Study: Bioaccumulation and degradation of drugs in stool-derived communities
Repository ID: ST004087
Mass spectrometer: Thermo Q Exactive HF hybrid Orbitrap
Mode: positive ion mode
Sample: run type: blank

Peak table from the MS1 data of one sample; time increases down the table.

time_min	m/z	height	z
2.61	171.1128	3.1e4	-
2.61	123.0918	2.9e4	-
2.61	209.1538	2.9e4	-
2.61	304.9262	2.7e4	-
2.61	198.1489	2.4e4	-
2.62	355.8765	1.3e5	-
2.62	168.9197	8.8e4	-
2.62	197.1675	5.6e4	-
2.62	160.0971	3.6e4	-
2.62	152.1281	3.4e4	-
2.62	208.1908	3.3e4	-
2.62	315.1494	2.8e4	-
2.63	198.1768	1.3e5	-
2.63	328.9157	1.2e5	-
2.63	234.9566	1.2e5	-
2.63	287.8891	6.9e4	-
2.63	141.9834	6.1e4	-
2.63	140.9960	4.8e4	-
2.63	213.2095	3.1e4	-
2.63	222.0062	3.0e4	-
2.63	119.0860	2.5e4	-
2.63	196.1789	1.2e5	-
2.63	261.9176	8.6e4	-
2.63	169.9775	7.2e4	-
2.63	169.0972	6.5e4	-
2.63	301.1413	4.5e4	-
2.63	199.1695	3.8e4	-
2.63	244.1911	3.8e4	-
2.63	165.1136	3.4e4	-
2.63	279.9493	3.3e4	-
2.63	76.0762	3.1e4	-
2.63	150.1278	2.9e4	-
2.64	134.0190	7.9e4	-
2.64	117.0912	5.4e4	-
2.64	196.1874	4.7e4	-
2.64	167.1009	4.2e4	-
2.64	145.0972	3.3e4	-
2.64	132.5286	3.0e4	-
2.65	214.0740	1.1e5	-
2.65	214.1092	9.1e4	-
